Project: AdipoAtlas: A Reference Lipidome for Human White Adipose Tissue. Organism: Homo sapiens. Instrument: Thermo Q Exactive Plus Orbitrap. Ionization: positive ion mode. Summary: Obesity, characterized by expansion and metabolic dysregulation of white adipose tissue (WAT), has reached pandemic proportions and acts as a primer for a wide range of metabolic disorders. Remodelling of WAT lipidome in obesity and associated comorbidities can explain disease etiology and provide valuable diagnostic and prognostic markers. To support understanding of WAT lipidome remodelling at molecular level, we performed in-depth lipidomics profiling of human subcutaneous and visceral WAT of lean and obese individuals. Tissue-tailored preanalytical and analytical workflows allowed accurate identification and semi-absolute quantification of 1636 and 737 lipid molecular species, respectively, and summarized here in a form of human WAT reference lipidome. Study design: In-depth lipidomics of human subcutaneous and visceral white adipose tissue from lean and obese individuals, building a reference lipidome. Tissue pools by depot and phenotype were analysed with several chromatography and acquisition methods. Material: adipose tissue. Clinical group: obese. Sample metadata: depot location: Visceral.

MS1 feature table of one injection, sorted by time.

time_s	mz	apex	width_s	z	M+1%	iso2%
492	474.335	5.5e5	9	2	72	-
493	504.441	3.1e6	9	1	37	-
494	125.986	1.2e6	9	-	-	-
494	158.154	6.2e5	38	-	-	-
495	349.211	1.1e6	9	1	21	-
495	496.421	7.4e5	8	1	26	-
495	214.084	8.9e5	10	-	-	-
496	100.076	6.0e6	5	-	-	-
496	219.174	5.4e5	13	1	16	-
496	283.282	4.6e6	9	1	9	-
496	417.199	6.6e5	10	-	-	-
497	149.023	1.3e6	6	-	-	-
500	114.092	1.1e6	19	-	-	-
501	583.415	9.7e5	10	1	41	9
501	452.394	7.8e5	9	1	27	-
501	141.000	3.2e6	7	-	-	-
501	220.934	7.9e5	13	-	-	-
502	214.084	9.1e5	11	-	-	-
503	355.284	1.0e6	9	1	27	-
503	220.934	9.1e5	8	-	-	-
504	395.277	2.4e6	10	1	24	2
504	103.956	1.2e6	5	-	-	-
504	411.251	5.8e5	10	-	-	-
504	105.954	5.4e5	3	-	-	-
505	226.951	1.7e6	13	-	-	-
505	125.986	1.3e6	11	-	-	-
505	104.107	8.2e5	3	-	-	-
505	216.923	5.7e5	14	-	-	-
508	408.368	9.6e5	9	1	24	-
509	214.095	7.5e5	13	-	-	-
511	159.030	6.6e5	25	-	-	-
513	149.023	1.4e6	13	-	-	-
513	364.342	1.3e6	9	1	22	-
514	546.353	3.6e6	10	-	-	-
514	103.956	1.3e6	14	-	-	-
514	141.000	3.4e6	37	-	-	-
514	325.211	1.0e6	9	1	18	-
514	214.084	1.0e6	15	-	-	-
515	387.182	8.8e5	13	-	-	-
515	347.315	5.6e5	9	1	21	13
515	393.199	1.2e6	11	-	-	-
515	547.356	1.0e6	9	1	16	-
515	692.463	8.9e5	8	1	48	13
516	421.253	7.2e5	7	1	22	-
517	149.023	1.5e6	18	-	-	-
518	331.284	8.6e5	7	1	26	-
518	369.240	5.6e5	11	1	19	-
519	114.092	1.2e6	17	-	-	-
520	104.107	3.3e6	24	1	6	-
520	282.279	1.7e6	12	1	20	-
520	303.289	1.7e6	8	1	16	-
520	507.460	8.5e5	10	-	-	-
520	482.324	6.8e5	10	1	30	-
521	320.316	1.2e6	9	1	20	-
521	308.295	9.5e5	9	1	21	-
522	214.084	8.1e5	6	-	-	-
523	506.457	2.3e6	10	-	-	-
523	214.095	9.0e5	15	-	-	-
524	100.076	5.9e6	10	-	-	-
524	758.483	1.1e6	8	1	48	12
526	386.326	2.6e6	10	1	21	3
526	103.956	1.4e6	5	-	-	-
526	363.253	6.5e5	21	1	25	-
526	214.084	9.1e5	7	-	-	-
526	223.096	6.8e5	46	-	-	-
527	114.092	1.1e6	3	-	-	-
528	408.308	7.4e5	9	1	25	-
529	228.196	1.3e6	10	1	13	-
530	374.326	2.0e6	10	1	22	-
530	214.095	8.5e5	13	-	-	-
530	214.084	8.4e5	7	-	-	-
530	357.300	2.5e6	10	1	19	-
530	395.256	1.9e6	12	-	-	-
530	339.289	5.8e5	10	1	28	-
532	382.292	7.7e5	10	-	-	-
532	100.076	6.0e6	5	-	-	-
535	214.084	1.0e6	9	-	-	-
535	121.966	7.7e5	287	-	-	-
537	149.023	1.5e6	15	-	-	-
537	125.986	1.2e6	40	-	-	-
538	216.923	5.8e5	18	-	-	-
539	214.095	9.3e5	15	1	10	-
539	538.431	6.3e5	9	-	-	-
540	159.011	9.4e5	73	-	-	-
540	114.092	1.1e6	17	-	-	-
541	540.426	7.5e5	10	1	35	-
542	105.954	6.4e5	61	-	-	-
543	141.000	3.5e6	7	-	-	-
544	214.094	7.8e5	17	-	-	-
545	102.092	3.4e6	58	-	-	-
545	226.951	1.9e6	36	-	-	-
545	494.405	9.7e5	9	1	30	5
545	219.174	5.9e5	10	1	15	-
546	214.084	9.8e5	18	-	-	-
547	146.980	4.8e6	92	-	-	-
547	223.096	6.3e5	4	-	-	-
548	103.956	1.4e6	8	-	-	-
549	159.011	9.2e5	9	-	-	-
551	229.143	1.1e6	9	1	13	-
551	341.268	4.4e6	9	1	22	-
